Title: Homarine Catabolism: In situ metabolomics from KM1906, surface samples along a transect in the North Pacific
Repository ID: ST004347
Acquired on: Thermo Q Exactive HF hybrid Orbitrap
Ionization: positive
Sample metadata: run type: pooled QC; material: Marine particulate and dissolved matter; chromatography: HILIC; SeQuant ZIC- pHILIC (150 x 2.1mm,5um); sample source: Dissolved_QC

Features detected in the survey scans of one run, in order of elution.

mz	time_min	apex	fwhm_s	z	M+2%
206.140	1.23	2.1e4	20	-	-
354.052	1.23	2.0e4	59	-	-
229.073	1.24	2.2e4	30	-	-
234.185	1.26	4.0e4	68	-	-
198.128	1.26	3.5e4	87	-	-
237.912	1.26	2.4e4	40	-	-
213.114	1.26	1.8e4	28	-	-
130.967	1.27	2.3e4	41	-	-
275.176	1.29	1.9e4	9	-	-
73.040	1.29	1.9e4	19	-	-
141.114	1.31	7.6e4	5	-	-
230.917	1.31	2.7e4	80	-	-
340.349	1.31	2.3e4	82	-	-
240.171	1.31	2.0e4	31	-	-
208.935	1.34	4.2e4	99	-	-
93.045	1.34	2.9e4	32	-	-
67.030	1.34	1.9e4	9	-	-
251.992	1.35	2.0e4	59	-	-
183.150	1.35	1.8e4	9	-	-
265.004	1.37	9.4e4	85	-	-
77.039	1.37	2.1e4	19	-	-
226.211	1.37	1.9e4	12	-	-
438.379	1.38	3.2e4	81	-	-
360.311	1.38	2.0e4	8	-	-
191.111	1.40	3.1e4	55	-	-
335.011	1.41	9.1e4	9	-	-
391.074	1.41	4.8e4	7	-	-
681.485	1.41	2.1e4	17	-	-
165.139	1.41	2.1e4	30	-	-
554.177	1.43	3.2e4	7	-	-
628.196	1.43	2.8e4	6	-	-
480.158	1.43	2.3e4	6	-	-
182.118	1.43	2.2e4	17	-	-
258.243	1.43	1.8e4	9	-	-
560.471	1.45	3.7e4	7	-	-
61.049	1.45	2.6e4	12	-	-
275.233	1.45	2.0e4	7	-	-
227.557	1.45	1.8e4	8	-	-
532.440	1.46	3.1e4	6	-	-
610.185	1.46	2.7e4	7	-	-
261.243	1.46	2.5e4	76	-	-
473.266	1.48	8.8e4	14	-	-
355.935	1.48	5.4e4	69	-	-
389.112	1.48	3.4e4	8	-	-
297.083	1.48	3.1e4	6	-	-
223.064	1.48	3.0e4	10	-	-
492.405	1.48	1.9e4	9	-	-
279.159	1.49	7.8e4	41	-	-
324.217	1.49	4.9e4	56	-	-
271.275	1.49	4.1e4	72	-	-
356.280	1.49	3.2e4	26	-	-
332.280	1.49	3.2e4	13	-	-
366.373	1.49	2.3e4	42	-	-
342.191	1.49	2.1e4	6	-	-
364.197	1.51	9.8e4	10	-	-
314.233	1.51	6.0e4	20	-	-
343.154	1.51	4.6e4	16	-	-
227.201	1.51	4.0e4	12	-	-
319.139	1.53	7.6e4	11	-	-
236.165	1.53	6.9e4	10	-	-
334.234	1.53	4.4e4	9	-	-
289.176	1.53	4.2e4	7	-	-
474.269	1.53	3.2e4	8	-	-
273.097	1.53	2.7e4	7	-	-
199.049	1.53	2.1e4	6	-	-
328.223	1.54	4.7e4	8	-	-
121.029	1.54	4.6e4	10	-	-
246.149	1.54	4.4e4	14	-	-
308.207	1.54	3.9e4	12	-	-
328.191	1.54	3.8e4	7	-	-
227.103	1.54	3.7e4	7	-	-
294.155	1.54	2.5e4	7	-	-
96.056	1.56	6.2e4	15	-	-
329.005	1.56	2.9e4	9	-	-
229.180	1.56	2.8e4	6	-	-
451.077	1.56	2.6e4	6	-	-
222.170	1.57	6.6e4	11	-	-
286.202	1.57	6.5e4	17	-	-
288.181	1.57	6.4e4	30	-	-
261.121	1.57	6.0e4	27	-	-
269.175	1.57	5.7e4	14	-	-
322.186	1.57	5.6e4	10	-	-
330.264	1.57	4.5e4	12	-	-
106.053	1.57	3.9e4	14	-	-
288.254	1.57	3.8e4	18	-	-
111.056	1.57	3.6e4	8	-	-
282.170	1.57	3.6e4	10	-	-
213.185	1.57	3.4e4	11	-	-
225.185	1.57	3.0e4	13	-	-
269.211	1.57	2.8e4	11	-	-
205.144	1.59	1.0e5	10	-	-
239.164	1.59	6.3e4	19	-	-
250.165	1.59	6.2e4	10	-	-
302.233	1.59	6.0e4	16	-	-
293.196	1.59	5.5e4	12	-	-
280.176	1.59	5.3e4	10	-	-
310.223	1.59	5.0e4	11	-	-
277.129	1.59	5.0e4	7	-	-
167.143	1.59	4.9e4	17	-	-
300.160	1.59	4.5e4	6	-	-
279.180	1.59	3.5e4	7	-	-
216.196	1.59	2.8e4	14	-	-
185.154	1.61	8.1e4	14	-	-
255.102	1.61	7.1e4	6	-	-
221.154	1.61	6.6e4	17	-	-
272.970	1.61	5.9e4	22	-	-
272.222	1.61	5.4e4	15	-	-
330.228	1.61	4.9e4	10	-	-
267.196	1.61	4.8e4	10	-	-
256.191	1.61	4.6e4	10	-	-
274.165	1.61	4.1e4	16	-	-
354.099	1.61	3.5e4	13	-	-
246.134	1.61	3.1e4	5	-	-
245.194	1.61	3.0e4	19	-	-
213.149	1.62	1.0e5	20	-	-
258.207	1.62	9.1e4	18	-	-
272.143	1.62	9.0e4	10	-	-
237.091	1.62	7.7e4	7	-	-
215.164	1.62	7.6e4	11	-	-
153.128	1.62	6.8e4	25	-	-
159.031	1.62	5.7e4	14	-	-
316.189	1.62	4.3e4	8	-	-
296.207	1.62	4.0e4	6	-	-
261.110	1.62	4.0e4	7	-	-
254.139	1.62	3.5e4	5	-	-
324.239	1.62	3.4e4	5	-	-
236.149	1.62	2.4e4	4	-	-
87.045	1.64	1.0e5	19	-	-
237.149	1.64	7.2e4	13	-	-
140.011	1.64	5.9e4	7	-	-
227.128	1.64	5.9e4	27	-	-
175.097	1.64	5.1e4	5	-	-
237.185	1.64	4.6e4	12	-	-
199.097	1.64	4.5e4	8	-	-
155.047	1.64	3.8e4	7	-	-
219.138	1.64	3.8e4	5	-	-
161.133	1.64	3.6e4	8	-	-
249.185	1.64	3.3e4	14	-	-
216.979	1.64	3.2e4	12	-	-
197.154	1.65	1.0e5	13	-	-
288.217	1.65	7.7e4	24	-	-
193.159	1.65	6.9e4	16	-	-
260.222	1.65	6.3e4	9	-	-
391.961	1.65	6.3e4	14	-	-
216.123	1.65	5.3e4	14	-	-
316.249	1.65	5.1e4	15	-	-
242.175	1.65	4.9e4	29	-	-
326.254	1.65	4.2e4	7	-	-
286.249	1.65	3.2e4	8	-	-
172.170	1.67	9.3e4	13	-	-
238.165	1.67	9.2e4	14	-	-
216.160	1.67	9.1e4	21	-	-
213.113	1.67	6.3e4	12	-	-
251.164	1.67	5.8e4	17	-	-
179.143	1.67	5.4e4	11	-	-
304.212	1.67	5.0e4	13	-	-
115.112	1.67	5.0e4	7	-	-
298.238	1.67	4.9e4	6	-	-
241.144	1.67	4.8e4	17	-	-
267.159	1.67	4.6e4	10	-	-
251.128	1.67	4.3e4	7	-	-
129.091	1.67	4.1e4	17	-	-
192.123	1.67	4.0e4	5	-	-
148.112	1.67	2.9e4	10	-	-
177.149	1.68	9.6e4	6	-	-
266.196	1.68	7.6e4	9	-	-
249.170	1.68	7.6e4	6	-	-
244.155	1.68	7.3e4	18	-	-
250.051	1.68	6.8e4	7	-	-
91.042	1.68	6.7e4	22	-	-
223.169	1.68	6.0e4	17	-	-
346.223	1.68	5.7e4	8	-	-
186.185	1.68	5.4e4	14	-	-
223.133	1.68	5.2e4	15	-	-
240.181	1.68	5.1e4	8	-	-
257.234	1.68	4.0e4	5	-	-
233.079	1.70	8.6e4	7	-	-
258.170	1.70	8.1e4	14	-	-
93.070	1.70	8.0e4	33	-	-
155.070	1.70	6.8e4	11	-	-
179.107	1.70	6.1e4	18	-	-
254.175	1.70	5.5e4	23	-	-
276.181	1.70	5.4e4	19	-	-
187.097	1.70	5.3e4	13	-	-
169.002	1.70	5.1e4	121	-	-
199.054	1.70	4.7e4	12	-	-
318.228	1.70	4.4e4	18	-	-
241.180	1.70	4.0e4	15	-	-
300.181	1.70	3.9e4	11	-	-
286.238	1.70	3.5e4	16	-	-
93.045	1.70	2.9e4	5	-	-
296.243	1.71	1.0e5	7	-	-
145.122	1.71	9.5e4	8	-	-
105.070	1.71	8.5e4	34	-	-
193.123	1.71	8.2e4	9	-	-
290.196	1.71	7.9e4	18	-	-
119.086	1.71	7.2e4	23	-	-
197.117	1.71	7.2e4	18	-	-
261.144	1.71	6.7e4	19	-	-
178.123	1.71	6.6e4	12	-	-
181.086	1.71	6.1e4	18	-	-
286.054	1.71	5.5e4	6	-	-
77.039	1.71	5.5e4	22	-	-
235.169	1.71	5.4e4	15	-	-
147.117	1.71	5.1e4	8	-	-
206.139	1.71	5.1e4	6	-	-
200.968	1.71	4.9e4	95	-	-
247.111	1.71	4.8e4	5	-	-
680.481	1.71	4.8e4	65	-	-
246.207	1.71	4.7e4	7	-	-
243.159	1.71	4.2e4	20	-	-
201.149	1.71	4.2e4	8	-	-
253.144	1.71	3.8e4	7	-	-
214.180	1.73	7.9e4	36	-	-
236.186	1.73	6.2e4	8	-	-
268.212	1.73	5.3e4	8	-	-
115.965	1.73	5.1e4	9	-	-
202.108	1.73	4.3e4	4	-	-
304.249	1.73	3.4e4	22	-	-
127.112	1.74	6.6e4	21	-	-
135.117	1.74	6.0e4	30	-	-
135.081	1.74	6.0e4	12	-	-
175.148	1.74	5.8e4	15	-	-
188.107	1.74	5.5e4	10	-	-
170.154	1.74	4.9e4	31	-	-
190.123	1.74	4.6e4	5	-	-
209.117	1.74	4.6e4	15	-	-
71.050	1.74	4.4e4	15	-	-
180.982	1.76	8.7e4	112	-	-
290.233	1.76	7.2e4	13	-	-
228.160	1.76	6.7e4	34	-	-
157.086	1.76	6.3e4	9	-	-
182.081	1.76	6.2e4	6	-	-
232.191	1.76	6.0e4	18	-	-
204.123	1.76	5.9e4	20	-	-
136.112	1.76	5.6e4	7	-	-
72.045	1.76	5.1e4	14	-	-
177.128	1.76	5.1e4	21	-	-
475.298	1.76	4.9e4	45	-	-
99.045	1.76	4.6e4	16	-	-
396.917	1.76	4.4e4	45	-	-
164.107	1.77	8.9e4	13	-	-
168.138	1.77	8.6e4	25	-	-
172.146	1.77	8.2e4	7	-	-
137.096	1.77	8.1e4	21	-	-
254.223	1.77	7.9e4	9	-	-
229.144	1.77	6.8e4	17	-	-
201.112	1.77	6.2e4	17	-	-
173.117	1.77	5.9e4	23	-	-
286.213	1.77	4.9e4	44	-	-
145.134	1.77	4.8e4	6	-	-
276.217	1.77	4.4e4	20	-	-
398.994	1.77	4.3e4	28	-	-
493.328	1.77	4.3e4	23	-	-
262.202	1.77	4.2e4	6	-	-
204.160	1.77	4.1e4	7	-	-
216.196	1.77	3.3e4	9	-	-
158.986	1.79	3.6e4	9	-	-
379.332	1.80	9.8e4	7	-	-
210.149	1.80	7.7e4	14	-	-
209.138	1.80	7.3e4	4	-	-
187.133	1.80	6.4e4	12	-	-
133.101	1.80	6.4e4	16	-	-
232.155	1.80	6.3e4	23	-	-
240.066	1.80	6.2e4	27	-	-
195.123	1.80	5.8e4	30	-	-
227.552	1.80	5.1e4	19	-	-
124.112	1.80	5.0e4	20	-	-
147.081	1.80	4.9e4	36	-	-
113.060	1.80	4.8e4	26	-	-
318.239	1.80	4.6e4	9	-	-
217.191	1.80	4.6e4	8	-	-
238.144	1.80	4.2e4	12	-	-
111.056	1.80	4.2e4	10	-	-
306.228	1.80	3.7e4	11	-	-
122.097	1.82	1.0e5	14	-	-
182.118	1.82	9.9e4	34	-	-
331.215	1.82	9.5e4	10	-	-
179.092	1.82	9.0e4	6	-	-
223.154	1.82	8.0e4	14	-	-
300.170	1.82	7.6e4	14	-	-
226.144	1.82	7.5e4	37	-	-
176.107	1.82	6.9e4	13	-	-
208.170	1.82	6.6e4	15	-	-
324.217	1.82	6.3e4	21	-	-
81.071	1.82	5.7e4	47	-	-
184.818	1.82	5.4e4	7	-	-
264.160	1.82	4.2e4	18	-	-
313.176	1.82	4.0e4	7	-	-
87.056	1.82	4.0e4	13	-	-
237.196	1.83	9.8e4	10	-	-
242.223	1.83	8.9e4	13	-	-
189.114	1.83	7.4e4	42	-	-
86.097	1.83	6.6e4	26	-	-
287.162	1.83	5.8e4	15	-	-
183.525	1.83	5.3e4	7	-	-
101.071	1.83	5.2e4	24	-	-
381.348	1.83	5.0e4	5	-	-
224.150	1.83	3.5e4	4	-	-
215.088	1.83	3.5e4	12	-	-
347.180	1.85	6.3e4	19	-	-
166.123	1.85	6.2e4	9	-	-
175.133	1.85	5.8e4	6	-	-
158.097	1.85	4.6e4	8	-	-
243.207	1.85	4.4e4	33	-	-
285.181	1.85	4.1e4	6	-	-
215.176	1.85	4.1e4	11	-	-
419.316	1.85	4.1e4	30	-	-
314.148	1.85	3.2e4	8	-	-
158.081	1.85	3.1e4	6	-	-
314.181	1.87	5.2e4	6	-	-
103.956	1.87	4.9e4	28	-	-
168.066	1.87	4.6e4	11	-	-
180.175	1.87	3.7e4	7	-	-
212.212	1.87	3.6e4	8	-	-
247.174	1.87	3.5e4	6	-	-
88.096	1.87	3.5e4	9	-	-
400.888	1.87	3.4e4	16	-	-
133.084	1.88	9.9e4	8	-	-
260.186	1.88	7.9e4	28	-	-
171.138	1.88	7.4e4	10	-	-
151.012	1.88	7.0e4	31	-	-
355.935	1.88	6.2e4	29	-	-
384.359	1.88	6.0e4	27	-	-
165.102	1.88	5.6e4	26	-	-
301.178	1.88	5.4e4	8	-	-
99.081	1.88	5.1e4	15	-	-
292.212	1.88	4.7e4	9	-	-
262.144	1.88	4.2e4	5	-	-
154.123	1.90	9.4e4	22	-	-
159.113	1.90	8.5e4	9	-	-
302.185	1.90	7.0e4	12	-	-
158.137	1.90	6.8e4	16	-	-
158.060	1.90	6.8e4	10	-	-
108.081	1.90	6.3e4	18	-	-
103.076	1.90	5.3e4	13	-	-
493.328	1.90	5.1e4	14	-	-
343.154	1.90	4.4e4	28	-	-
127.076	1.91	6.9e4	25	-	-
156.081	1.91	6.1e4	10	-	-
327.202	1.91	6.1e4	6	-	-
267.181	1.91	4.5e4	5	-	-
166.050	1.91	2.7e4	8	-	-
111.117	1.93	9.8e4	7	-	-
298.157	1.93	9.1e4	13	-	-
144.081	1.93	6.4e4	8	-	-
371.327	1.93	4.2e4	22	-	-
196.133	1.93	4.1e4	15	-	-
301.097	1.93	3.4e4	6	-	-
299.162	1.94	6.1e4	12	-	-
218.175	1.94	5.7e4	20	-	-
195.081	1.94	4.5e4	4	-	-
264.066	1.96	9.9e4	12	-	-
152.107	1.96	9.8e4	20	-	-
196.155	1.96	9.2e4	6	-	-
182.060	1.96	5.7e4	13	-	-
227.212	1.96	4.5e4	35	-	-
199.144	1.96	4.0e4	7	-	-
215.128	1.96	3.4e4	9	-	-
178.123	1.96	3.2e4	17	-	-
279.134	1.96	3.2e4	5	-	-
249.066	1.97	6.2e4	12	-	-
285.148	1.97	5.9e4	12	-	-
229.155	1.97	5.4e4	6	-	-
224.186	1.97	3.6e4	4	-	-
210.029	1.97	3.4e4	13	-	-
177.103	1.97	2.9e4	8	-	-
268.062	1.99	8.5e4	9	-	-
490.058	1.99	6.2e4	5	-	-
264.115	1.99	6.0e4	5	-	-
312.230	1.99	5.8e4	26	-	-
192.160	1.99	5.7e4	7	-	-
209.139	1.99	5.2e4	5	-	-
513.135	1.99	4.7e4	5	-	-
296.171	1.99	3.5e4	6	-	-
149.096	2.00	1.0e5	28	-	-
275.233	2.00	7.6e4	7	-	-
145.076	2.00	7.6e4	14	-	-
123.097	2.00	6.3e4	6	-	-
257.153	2.00	4.7e4	12	-	-
127.112	2.00	3.5e4	10	-	-
213.113	2.00	3.0e4	9	-	-
130.065	2.02	6.9e4	11	-	-
284.207	2.02	5.1e4	5	-	-
131.086	2.02	3.7e4	13	-	-
286.012	2.03	9.7e4	9	-	-
183.056	2.03	9.4e4	12	-	-
157.076	2.03	8.2e4	9	-	-
234.134	2.03	4.5e4	5	-	-
286.118	2.03	4.0e4	19	-	-
119.086	2.03	3.5e4	16	-	-
344.299	2.03	2.6e4	8	-	-
236.038	2.05	4.6e4	5	-	-
174.092	2.05	4.4e4	11	-	-
296.141	2.05	3.8e4	7	-	-
195.113	2.05	3.7e4	7	-	-
240.123	2.05	3.5e4	6	-	-
234.185	2.05	3.5e4	15	-	-
191.092	2.06	4.3e4	4	-	-
98.061	2.06	3.6e4	5	-	-
